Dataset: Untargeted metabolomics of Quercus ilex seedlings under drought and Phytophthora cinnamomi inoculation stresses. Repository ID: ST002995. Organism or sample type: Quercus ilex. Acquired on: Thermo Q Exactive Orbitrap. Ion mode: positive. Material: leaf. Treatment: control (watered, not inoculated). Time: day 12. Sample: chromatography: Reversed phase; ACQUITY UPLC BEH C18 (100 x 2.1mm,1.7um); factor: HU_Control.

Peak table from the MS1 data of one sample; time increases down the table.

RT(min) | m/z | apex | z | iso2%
3.16 | 430.170 | 1.7e6 | 1 | -
3.17 | 245.149 | 1.5e6 | 1 | -
3.17 | 421.167 | 3.7e6 | 1 | -
3.17 | 674.222 | 2.2e6 | 1 | 11
3.17 | 443.115 | 1.4e6 | 1 | -
3.19 | 226.191 | 1.6e6 | 1 | -
3.20 | 102.091 | 6.8e6 | 1 | -
3.21 | 192.065 | 2.4e6 | - | -
3.23 | 601.131 | 5.1e6 | 1 | 8
3.23 | 156.102 | 1.5e6 | 1 | -
3.24 | 234.206 | 2.2e6 | 1 | -
3.24 | 347.131 | 2.0e6 | 1 | -
3.24 | 577.133 | 1.7e6 | - | -
3.24 | 539.186 | 1.5e6 | 1 | -
3.25 | 188.164 | 2.1e6 | 1 | -
3.25 | 135.117 | 8.9e6 | 1 | -
3.25 | 211.130 | 4.5e6 | 1 | -
3.25 | 206.175 | 3.3e6 | 1 | -
3.26 | 107.085 | 1.5e6 | 1 | -
3.29 | 157.083 | 1.6e6 | - | -
3.29 | 418.168 | 1.6e6 | - | -
3.30 | 185.078 | 2.5e6 | 1 | -
3.30 | 361.110 | 4.5e6 | 1 | 3
3.32 | 867.212 | 1.1e7 | 1 | 15
3.33 | 374.144 | 1.5e6 | 1 | -
3.34 | 144.081 | 3.6e6 | - | -
3.35 | 437.107 | 1.6e6 | 1 | -
3.35 | 251.089 | 5.5e6 | 1 | -
3.35 | 333.115 | 2.4e6 | 1 | 19
3.35 | 137.060 | 2.3e6 | 1 | -
3.37 | 311.160 | 2.8e6 | 1 | -
3.37 | 243.086 | 1.4e6 | 1 | -
3.37 | 134.996 | 3.6e6 | - | -
3.37 | 136.989 | 2.6e6 | - | -
3.38 | 149.012 | 4.2e6 | - | -
3.38 | 391.102 | 2.0e6 | 1 | -
3.39 | 539.186 | 1.5e6 | - | -
3.41 | 118.979 | 4.9e6 | - | -
3.41 | 307.168 | 2.7e6 | - | -
3.41 | 377.141 | 1.9e6 | 1 | -
3.41 | 116.986 | 8.3e6 | - | -
3.41 | 125.039 | 3.0e6 | - | -
3.42 | 324.105 | 8.3e6 | 1 | 2
3.42 | 136.073 | 4.1e6 | 1 | -
3.42 | 140.070 | 1.7e6 | - | -
3.43 | 495.168 | 3.0e6 | 1 | -
3.43 | 158.081 | 2.2e6 | - | -
3.43 | 123.043 | 2.2e6 | - | -
3.44 | 374.144 | 1.2e7 | 1 | 3
3.44 | 146.060 | 1.5e6 | - | -
3.44 | 593.128 | 1.4e6 | 1 | -
3.45 | 123.044 | 1.1e7 | - | -
3.45 | 867.212 | 4.3e6 | 1 | 18
3.45 | 347.181 | 2.6e6 | 1 | -
3.45 | 281.099 | 2.0e6 | 1 | -
3.45 | 674.222 | 3.7e6 | 1 | -
3.46 | 347.131 | 1.5e6 | - | -
3.47 | 548.212 | 2.6e6 | 1 | -
3.47 | 373.183 | 2.0e6 | 1 | -
3.47 | 291.113 | 1.8e6 | - | -
3.47 | 87.080 | 4.8e6 | - | -
3.47 | 121.065 | 4.2e6 | 1 | -
3.47 | 408.050 | 1.9e6 | 1 | -
3.48 | 153.054 | 4.8e6 | - | -
3.48 | 455.098 | 3.1e6 | 2 | -
3.48 | 288.753 | 1.5e6 | - | -
3.48 | 293.447 | 1.4e6 | - | -
3.48 | 634.075 | 2.7e6 | 1 | 11
3.48 | 391.010 | 2.6e6 | - | -
3.48 | 235.094 | 2.1e6 | - | -
3.48 | 419.151 | 2.0e6 | 1 | -
3.48 | 414.233 | 1.6e6 | - | -
3.48 | 375.038 | 1.6e6 | 1 | -
3.49 | 165.054 | 5.3e6 | 1 | -
3.49 | 72.770 | 2.2e6 | - | -
3.49 | 503.190 | 1.8e6 | 1 | -
3.49 | 391.157 | 1.2e7 | 1 | 3
3.49 | 258.170 | 8.3e6 | 1 | -
3.49 | 579.149 | 6.3e6 | 1 | -
3.49 | 273.075 | 3.9e6 | 1 | -
3.49 | 507.168 | 2.2e6 | 1 | -
3.50 | 361.089 | 2.9e6 | - | -
3.50 | 156.102 | 1.4e6 | - | -
3.51 | 206.044 | 1.2e7 | 1 | -
3.51 | 147.044 | 1.1e7 | 1 | -
3.51 | 339.107 | 6.0e6 | 1 | -
3.51 | 187.132 | 1.7e6 | - | -
3.51 | 629.186 | 1.4e6 | 1 | -
3.52 | 465.157 | 1.1e7 | 1 | 4
3.52 | 227.125 | 3.9e6 | - | -
3.52 | 132.958 | 3.7e6 | - | -
3.52 | 308.170 | 3.3e6 | 1 | -
3.52 | 346.185 | 1.7e6 | 1 | -
3.53 | 285.094 | 5.5e6 | 1 | -
3.53 | 318.154 | 3.5e6 | 1 | -
3.53 | 179.070 | 2.7e6 | 1 | -
3.53 | 323.110 | 2.5e6 | 1 | -
3.54 | 134.996 | 3.5e6 | - | -
3.54 | 102.970 | 1.7e6 | - | -
3.55 | 137.059 | 4.1e6 | 1 | -
